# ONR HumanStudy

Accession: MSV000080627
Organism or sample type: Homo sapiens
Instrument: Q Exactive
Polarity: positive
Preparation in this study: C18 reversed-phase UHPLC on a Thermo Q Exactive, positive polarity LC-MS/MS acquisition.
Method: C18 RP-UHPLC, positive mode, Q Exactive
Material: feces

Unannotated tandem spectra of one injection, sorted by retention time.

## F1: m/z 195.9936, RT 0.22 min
[82.014:32]
[83.930:35]
[84.960:50]
[86.993:44]
[100.024:143]
[105.004:51]
[109.959:146]
[110.010:91]
[113.965:43]
[118.036:45]
[119.952:35]
[125.966:37]
[126.974:36]
[128.019:999]
[129.020:63]
[130.017:96]
[131.022:80]
[131.952:48]
[146.030:211]
[149.963:87]
[151.038:71]
[153.950:37]
[154.036:33]
[172.953:107]
[172.980:48]
[190.965:38]
[190.991:47]
[192.987:47]

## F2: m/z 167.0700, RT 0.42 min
[84.960:344]
[102.970:76]
[103.054:31]
[105.963:45]
[107.049:24]
[116.966:23]
[120.081:999]
[120.981:33]
[121.084:215]
[130.982:114]
[131.049:35]
[143.999:24]
[144.997:280]
[151.039:22]
[167.070:50]

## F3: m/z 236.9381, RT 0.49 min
[55.935:333]
[87.044:133]
[134.904:126]
[136.077:94]
[146.062:73]
[152.073:63]
[154.944:77]
[164.058:110]
[172.954:246]
[174.057:97]
[177.057:77]
[183.912:288]
[185.930:76]
[190.967:62]
[192.068:117]
[192.102:163]
[195.971:80]
[201.923:297]
[202.053:63]
[203.938:190]
[213.923:999]
[213.941:152]
[214.921:147]
[215.917:110]
[219.936:107]
[220.063:64]
[231.933:148]
[236.939:126]

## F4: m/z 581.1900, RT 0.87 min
[61.967:24]
[68.986:26]
[123.045:47]
[127.040:29]
[130.051:25]
[135.047:27]
[139.040:46]
[151.039:206]
[181.052:26]
[257.318:25]
[303.085:999]
[304.089:173]

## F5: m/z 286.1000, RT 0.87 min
[56.966:38]
[69.070:52]
[90.948:38]
[95.050:46]
[95.086:42]
[97.029:36]
[99.044:33]
[113.965:189]
[125.097:59]
[131.976:47]
[132.959:57]
[141.024:41]
[150.971:36]
[158.975:73]
[181.992:51]
[199.064:531]
[200.070:38]
[202.965:65]
[217.074:783]
[218.081:36]
[226.896:41]
[227.062:247]
[235.087:75]
[244.937:36]
[245.069:999]
[246.076:55]
[263.082:75]
[263.908:161]

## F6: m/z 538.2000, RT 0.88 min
[101.996:49]
[123.045:85]
[137.062:86]
[145.051:65]
[151.041:286]
[165.057:240]
[197.081:421]
[246.945:44]
[272.276:50]
[303.085:999]
[304.092:116]
[372.381:52]
[382.094:61]
[505.579:66]

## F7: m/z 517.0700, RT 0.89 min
[97.029:307]
[115.040:69]
[157.051:85]
[264.981:78]
[265.989:117]
[299.063:75]
[325.006:115]
[338.016:68]
[343.997:999]
[345.007:237]

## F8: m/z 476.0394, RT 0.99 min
[63.007:57]
[123.045:108]
[139.040:73]
[152.881:63]
[210.971:108]
[237.958:83]
[252.982:126]
[256.777:71]
[265.989:154]
[277.990:66]
[325.004:71]
[343.997:999]
[345.009:443]
[347.261:67]
[362.012:102]

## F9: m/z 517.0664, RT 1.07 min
[123.045:36]
[139.041:43]
[186.971:30]
[194.977:33]
[204.983:31]
[210.969:85]
[223.980:38]
[228.982:36]
[237.956:53]
[252.979:74]
[264.978:142]
[265.986:119]
[266.993:73]
[277.987:66]
[314.994:86]
[316.001:57]
[324.999:121]
[334.014:59]
[338.012:43]
[343.958:46]
[343.997:999]
[345.002:351]
[346.013:39]
[362.007:129]
[363.014:80]
[476.040:80]
[477.052:41]
[494.057:42]

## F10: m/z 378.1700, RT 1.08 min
[85.029:49]
[121.066:55]
[137.062:50]
[166.064:20]
[181.086:999]
[182.092:111]
[199.063:20]
[199.097:608]
[200.100:88]

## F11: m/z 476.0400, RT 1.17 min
[78.013:48]
[85.914:49]
[90.885:66]
[123.045:106]
[125.064:52]
[139.040:110]
[151.040:77]
[201.259:51]
[217.145:85]
[223.979:73]
[237.957:101]
[250.751:56]
[252.985:94]
[264.982:121]
[265.990:220]
[314.999:91]
[316.005:97]
[321.663:56]
[325.004:90]
[343.997:999]
[345.001:400]
[362.012:103]
[379.160:59]

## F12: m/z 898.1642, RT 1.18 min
[123.045:67]
[139.040:77]
[252.983:154]
[264.982:152]
[266.998:81]
[291.087:45]
[294.992:89]
[325.000:289]
[343.997:999]
[345.003:517]
[362.013:178]
[386.011:50]
[476.047:161]
[710.538:45]
[729.530:47]

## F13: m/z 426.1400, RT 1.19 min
[123.044:555]
[124.047:303]
[125.050:117]
[139.039:999]
[140.042:506]
[141.046:337]
[147.044:141]
[148.049:77]
[149.052:51]
[151.040:39]
[165.054:187]
[166.060:122]
[167.060:89]
[207.068:45]
[209.073:44]
[225.112:22]
[291.085:127]
[292.089:174]
[293.091:320]
[294.099:57]
[345.010:22]

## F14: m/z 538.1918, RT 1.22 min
[123.044:50]
[139.039:70]
[147.046:34]
[151.039:267]
[152.044:31]
[165.055:39]
[181.050:57]
[193.052:33]
[303.085:999]
[304.089:223]

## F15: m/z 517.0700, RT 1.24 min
[123.044:56]
[194.974:48]
[204.983:45]
[210.969:74]
[212.985:41]
[222.972:33]
[223.980:35]
[228.979:40]
[237.955:63]
[252.978:100]
[264.979:146]
[265.986:117]
[266.994:77]
[277.986:73]
[301.986:30]
[314.994:80]
[316.001:76]
[317.014:31]
[325.000:148]
[334.012:61]
[338.007:39]
[343.997:999]
[345.003:366]
[346.012:38]
[362.008:133]
[363.015:84]
[476.040:65]
[477.044:34]

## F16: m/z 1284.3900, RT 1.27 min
[123.044:240]
[139.039:450]
[140.043:20]
[147.046:34]
[151.040:28]
[165.054:134]
[291.055:50]
[291.085:999]
[292.088:126]
[423.129:66]

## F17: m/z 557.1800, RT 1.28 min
[51.005:50]
[68.919:64]
[123.045:135]
[139.041:444]
[172.954:83]
[205.050:80]
[208.139:74]
[292.977:499]
[310.983:99]
[325.006:120]
[434.106:82]
[527.653:91]
[536.949:80]
[545.283:77]
[557.183:999]

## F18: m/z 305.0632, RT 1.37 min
[69.070:30]
[97.029:26]
[99.045:36]
[111.118:28]
[123.044:632]
[125.025:89]
[125.061:35]
[135.044:133]
[137.025:26]
[139.041:342]
[143.036:127]
[151.040:69]
[155.034:999]
[156.039:103]
[163.039:516]
[164.047:117]
[167.072:35]
[181.051:32]
[192.042:114]
[197.893:37]
[226.896:28]
[253.884:121]
[259.062:32]
[263.904:249]
[265.898:39]
[281.920:34]
[286.923:32]
[289.070:129]

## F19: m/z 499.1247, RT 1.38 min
[55.935:53]
[123.045:72]
[137.060:999]
[139.040:66]
[140.069:61]
[166.875:54]
[172.991:56]
[181.052:85]
[217.071:192]
[219.132:52]
[246.202:52]
[255.035:305]
[256.038:91]
[272.051:78]
[275.072:445]
[293.053:102]
[293.082:742]
[294.089:215]
[299.148:52]
[307.064:65]
[319.067:60]
[322.075:59]
[337.073:434]
[338.078:70]
[362.942:54]
[379.083:881]
[380.093:203]
[391.090:76]

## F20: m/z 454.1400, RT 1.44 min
[112.086:29]
[123.044:443]
[139.040:60]
[153.055:30]
[155.034:999]
[156.039:57]
[163.041:148]
[181.052:53]
[193.819:25]
[204.818:30]
[277.072:64]
[305.067:61]
[309.881:29]

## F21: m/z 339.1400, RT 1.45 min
[67.937:34]
[74.935:38]
[93.945:36]
[100.113:47]
[115.005:47]
[139.041:54]
[339.140:999]

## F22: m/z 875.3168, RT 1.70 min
[185.081:119]
[397.145:225]
[398.154:26]
[501.090:49]
[501.158:999]
[502.161:211]

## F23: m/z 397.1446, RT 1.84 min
[55.010:87]
[57.021:103]
[95.050:110]
[106.846:118]
[123.045:114]
[167.072:454]
[177.057:132]
[181.051:113]
[185.045:535]
[205.049:178]
[234.089:474]
[235.094:999]
[249.079:151]
[307.684:118]

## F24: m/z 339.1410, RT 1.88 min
[59.061:477]
[60.056:948]
[95.086:713]
[97.029:674]
[97.066:651]
[99.045:881]
[107.086:556]
[111.082:940]
[132.905:465]
[151.040:582]
[151.077:539]
[187.010:612]
[207.104:515]
[225.270:489]
[233.155:815]
[249.149:999]
[297.949:479]
[315.888:947]
[321.135:968]

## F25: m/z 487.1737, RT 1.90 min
[81.034:68]
[85.028:239]
[99.044:59]
[103.039:168]
[109.028:92]
[127.039:356]
[145.050:188]
[181.050:42]
[181.086:254]
[187.075:69]
[191.070:41]
[193.086:77]
[195.102:54]
[209.079:999]
[210.083:134]
[211.096:53]
[219.101:54]
[223.096:114]
[229.086:42]
[235.096:46]
[247.096:136]
[261.112:107]
[265.106:116]
[289.106:196]
[290.109:35]
[301.072:784]
[302.075:159]
[307.116:103]

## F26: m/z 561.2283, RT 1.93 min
[265.140:125]
[266.148:22]
[281.134:49]
[282.143:30]
[283.087:41]
[283.119:324]
[283.155:999]
[284.122:44]
[284.159:170]
[301.072:57]

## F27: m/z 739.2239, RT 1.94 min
[123.045:36]
[151.041:43]
[203.034:21]
[205.047:92]
[234.053:35]
[264.063:20]
[265.069:21]
[266.078:20]
[301.072:200]
[303.055:54]
[431.130:75]
[455.105:44]
[461.079:43]
[461.141:999]
[462.145:273]
[463.150:27]

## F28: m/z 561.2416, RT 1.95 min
[167.072:26]
[265.145:112]
[281.140:26]
[283.090:27]
[283.120:149]
[283.150:999]
[284.123:27]
[284.154:142]
[301.072:53]

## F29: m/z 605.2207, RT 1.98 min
[85.029:22]
[109.030:25]
[131.050:27]
[149.061:32]
[151.040:27]
[153.093:26]
[155.072:63]
[167.070:174]
[177.055:125]
[181.049:999]
[181.088:63]
[182.053:175]
[189.115:87]
[191.070:189]
[192.077:131]
[193.087:30]
[199.063:36]
[209.081:273]
[210.087:59]
[227.095:30]
[227.127:128]
[228.134:32]
[245.138:160]
[246.144:38]
[325.097:72]
[427.136:21]
[443.175:90]
[605.219:345]

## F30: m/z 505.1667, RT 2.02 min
[85.029:133]
[87.886:68]
[123.045:107]
[125.060:83]
[127.041:69]
[137.061:77]
[151.040:118]
[179.072:76]
[181.049:831]
[205.047:999]
[219.066:106]
[245.140:94]
[269.256:67]
[303.088:88]
[373.131:304]
[475.164:86]
[485.256:68]

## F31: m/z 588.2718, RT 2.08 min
[85.029:99]
[124.040:78]
[137.061:245]
[149.061:83]
[161.062:211]
[161.097:84]
[163.077:178]
[163.113:78]
[167.070:661]
[177.057:64]
[181.049:773]
[181.088:267]
[181.124:218]
[189.091:621]
[191.108:63]
[207.102:999]
[208.107:164]
[209.084:182]
[227.131:371]
[229.146:75]
[245.138:414]
[249.116:244]
[263.152:180]
[273.112:419]
[274.118:87]
[343.155:76]
[361.171:248]
[447.352:79]

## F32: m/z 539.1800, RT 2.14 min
[123.045:40]
[137.061:32]
[147.045:33]
[149.062:31]
[151.041:122]
[161.061:30]
[163.076:40]
[167.072:137]
[169.879:30]
[175.037:554]
[175.078:161]
[176.042:32]
[179.072:32]
[181.050:264]
[181.088:96]
[185.043:47]
[193.087:35]
[232.072:71]
[233.082:38]
[249.111:314]
[283.153:35]
[329.090:43]
[329.143:99]
[343.129:30]
[347.153:137]
[348.157:36]
[477.181:36]
[539.185:999]

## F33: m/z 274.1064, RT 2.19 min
[79.054:62]
[81.071:28]
[85.029:28]
[95.049:45]
[95.085:45]
[97.065:47]
[99.044:57]
[103.054:337]
[104.059:29]
[107.049:228]
[109.066:25]
[109.102:29]
[123.082:29]
[126.055:579]
[127.059:47]
[131.049:396]
[132.054:40]
[139.041:28]
[141.091:127]
[149.062:47]
[160.086:26]
[173.117:31]
[195.105:27]
[221.121:39]
[223.134:34]
[239.128:57]
[241.147:31]
[274.107:999]

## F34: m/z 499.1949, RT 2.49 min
[81.034:20]
[137.061:22]
[151.039:66]
[155.072:36]
[181.027:35]
[181.049:999]
[182.053:157]
[199.061:76]
[325.091:63]
[343.108:36]
[499.191:170]

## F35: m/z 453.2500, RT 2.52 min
[69.034:31]
[69.071:43]
[85.029:40]
[99.045:31]
[106.029:27]
[109.066:34]
[124.040:125]
[125.061:39]
[127.040:40]
[137.061:37]
[143.145:54]
[151.041:40]
[151.077:34]
[153.055:314]
[154.061:104]
[167.070:163]
[168.076:36]
[181.050:62]
[185.081:999]
[186.084:351]
[187.087:57]
[219.105:34]
[268.081:152]
[269.084:97]
[316.130:162]
[317.133:96]
[435.241:34]
[453.244:730]

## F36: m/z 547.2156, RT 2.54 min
[69.034:14]
[78.974:11]
[95.049:13]
[109.066:29]
[110.069:13]
[111.081:16]
[123.044:14]
[125.097:14]
[127.040:14]
[137.061:29]
[139.039:15]
[151.041:23]
[155.072:12]
[167.071:16]
[181.049:124]
[205.048:123]
[233.084:52]
[267.161:81]
[285.135:60]
[447.352:18]
[477.209:15]
[547.215:999]

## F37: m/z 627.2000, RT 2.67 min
[85.029:49]
[97.029:36]
[107.049:999]
[108.054:122]
[109.029:32]
[121.066:28]
[133.065:540]
[134.069:89]
[149.061:52]
[151.041:108]
[165.092:40]
[167.072:51]
[177.093:102]
[181.052:109]
[191.109:103]
[203.035:149]
[205.050:404]
[206.053:31]
[219.066:144]
[249.115:34]
[283.158:28]
[297.153:198]
[298.155:47]
[315.160:67]
[370.109:108]
[447.350:33]
[597.203:42]
[615.501:31]

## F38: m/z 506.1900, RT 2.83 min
[71.049:108]
[85.065:25]
[95.050:53]
[97.029:28]
[97.065:27]
[99.045:58]
[107.086:42]
[109.065:43]
[111.081:26]
[113.060:27]
[123.082:70]
[125.097:29]
[127.040:28]
[127.075:205]
[131.072:61]
[135.082:26]
[137.061:85]
[145.086:999]
[146.089:90]
[151.040:26]
[161.061:25]
[163.077:80]
[165.093:61]
[173.061:29]
[181.049:334]
[191.093:47]
[207.068:79]
[281.102:108]

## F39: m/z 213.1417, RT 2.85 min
[88.076:13]
[93.070:7]
[95.016:7]
[113.016:12]
[129.048:199]
[130.049:10]
[131.027:56]
[145.043:315]
[146.044:26]
[147.022:29]
[147.039:8]
[150.063:11]
[179.100:55]
[180.102:9]
[195.095:7]
[195.131:196]
[196.133:34]
[197.111:94]
[198.113:13]
[213.142:999]

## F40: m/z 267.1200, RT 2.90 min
[81.071:131]
[93.070:144]
[95.049:162]
[95.085:144]
[97.065:137]
[99.044:301]
[101.061:128]
[107.087:182]
[109.065:173]
[119.087:125]
[121.065:142]
[121.101:185]
[123.081:180]
[125.060:163]
[131.087:134]
[133.103:130]
[135.082:132]
[145.103:171]
[149.098:129]
[171.117:180]
[189.130:148]
[191.107:300]
[209.117:238]
[231.138:247]
[245.050:134]
[249.112:163]
[249.147:253]
[267.124:999]

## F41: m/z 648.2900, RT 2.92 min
[121.065:36]
[123.044:26]
[140.048:22]
[155.070:58]
[161.060:42]
[167.070:31]
[181.049:999]
[182.053:103]
[182.094:35]
[183.067:24]
[191.070:46]
[193.086:29]
[197.044:33]
[199.060:65]
[207.065:32]
[209.084:45]
[210.088:52]
[217.122:56]
[225.079:31]
[235.132:74]
[253.142:82]
[325.090:26]
[343.102:58]
[375.107:175]

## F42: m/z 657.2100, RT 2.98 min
[107.050:20]
[167.072:28]
[181.049:221]
[184.075:29]
[205.047:999]
[206.051:153]
[207.069:22]
[209.082:21]
[218.057:34]
[249.075:29]
[333.068:112]
[347.150:50]
[347.188:31]
[349.167:157]
[349.202:50]
[657.218:146]

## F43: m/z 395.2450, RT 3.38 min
[71.049:574]
[81.070:428]
[83.050:381]
[85.065:565]
[93.070:518]
[95.049:440]
[95.085:486]
[97.065:458]
[99.044:999]
[107.085:730]
[109.065:665]
[109.101:451]
[111.082:400]
[119.086:455]
[121.101:585]
[123.080:681]
[125.060:427]
[125.096:859]
[127.076:459]
[127.112:708]
[133.102:488]
[135.081:493]
[137.096:465]
[145.103:381]
[149.096:534]
[153.091:481]
[155.109:405]
[209.117:907]

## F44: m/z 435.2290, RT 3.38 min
[59.050:580]
[81.071:504]
[85.066:458]
[95.050:451]
[95.086:549]
[97.066:486]
[99.044:942]
[107.087:613]
[109.065:705]
[111.081:561]
[123.042:593]
[123.080:970]
[125.061:431]
[125.096:824]
[133.103:436]
[149.061:430]
[151.075:540]
[153.091:538]
[167.073:999]
[167.109:532]
[175.099:435]
[177.057:481]
[181.052:849]
[181.088:473]
[183.104:473]
[209.081:665]
[213.112:879]
[319.157:745]

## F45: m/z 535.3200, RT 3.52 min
[59.050:855]
[81.071:551]
[83.050:538]
[85.065:589]
[95.050:850]
[95.086:769]
[97.066:655]
[99.044:999]
[107.086:914]
[109.066:811]
[109.102:444]
[121.102:562]
[123.043:494]
[123.082:780]
[125.061:549]
[125.096:982]
[133.102:408]
[135.082:312]
[137.061:537]
[137.097:493]
[143.108:532]
[149.098:473]
[153.092:370]
[165.092:605]
[251.129:606]
[319.193:592]
[335.185:315]
[379.214:523]

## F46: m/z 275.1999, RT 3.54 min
[67.055:163]
[69.070:177]
[79.055:137]
[81.070:252]
[83.086:97]
[91.054:257]
[93.070:232]
[95.085:280]
[105.070:328]
[107.085:241]
[109.066:122]
[109.101:155]
[119.085:351]
[121.101:165]
[131.087:137]
[133.101:501]
[135.082:125]
[135.118:131]
[137.098:98]
[145.101:238]
[147.117:272]
[149.096:153]
[159.119:203]
[163.113:113]
[211.927:154]
[229.935:167]
[257.193:142]
[275.204:999]

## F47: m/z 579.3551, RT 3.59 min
[59.050:82]
[83.050:50]
[93.070:49]
[95.050:46]
[99.045:55]
[107.086:97]
[109.065:66]
[109.102:41]
[119.086:60]
[123.043:51]
[123.082:42]
[125.098:116]
[133.103:40]
[135.082:42]
[149.098:45]
[153.093:51]
[165.092:43]
[167.071:70]
[175.114:40]
[181.052:70]
[193.123:46]
[209.120:42]
[265.144:49]
[267.160:97]
[353.105:69]
[463.276:103]
[465.293:111]
[579.353:999]

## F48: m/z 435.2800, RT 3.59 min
[71.050:53]
[81.070:61]
[83.050:50]
[93.071:51]
[95.050:56]
[95.085:71]
[97.066:50]
[99.044:114]
[107.086:71]
[109.066:52]
[121.066:45]
[121.102:50]
[123.080:60]
[125.096:102]
[135.082:47]
[149.061:50]
[149.096:72]
[153.093:63]
[165.093:57]
[167.070:82]
[177.057:54]
[181.049:92]
[183.102:66]
[209.081:80]
[319.151:72]
[335.188:47]
[417.268:45]
[435.279:999]

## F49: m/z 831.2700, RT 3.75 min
[71.050:27]
[79.055:40]
[81.034:114]
[81.070:38]
[83.050:80]
[89.060:30]
[93.071:33]
[95.050:40]
[99.045:25]
[105.071:40]
[107.086:27]
[121.066:34]
[123.081:40]
[133.103:30]
[165.092:25]
[167.072:46]
[175.037:999]
[176.042:51]
[177.095:25]
[205.047:190]
[207.068:29]
[232.072:70]
[267.995:25]
[427.237:103]
[453.159:29]
[492.539:26]
[584.063:28]
[592.740:25]

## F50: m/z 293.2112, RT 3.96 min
[71.049:278]
[81.071:490]
[85.065:291]
[93.070:521]
[95.049:744]
[95.085:475]
[99.044:492]
[105.070:330]
[107.085:490]
[109.066:284]
[109.101:375]
[119.086:302]
[121.101:316]
[123.082:545]
[125.096:342]
[127.112:359]
[133.103:280]
[145.101:319]
[147.117:390]
[149.098:361]
[151.114:352]
[153.091:252]
[155.109:253]
[163.111:414]
[165.130:252]
[209.117:532]
[275.205:390]
[293.215:999]

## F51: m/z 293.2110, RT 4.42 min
[67.055:293]
[69.070:416]
[71.050:283]
[71.086:285]
[79.055:320]
[81.071:676]
[83.086:323]
[93.070:516]
[95.049:999]
[95.085:611]
[99.044:507]
[99.080:377]
[105.071:292]
[107.086:783]
[109.066:352]
[119.087:384]
[121.101:558]
[123.080:517]
[125.096:728]
[133.103:423]
[135.119:335]
[149.098:351]
[149.134:357]
[151.112:793]
[163.112:465]
[177.164:418]
[275.200:495]
[293.215:804]
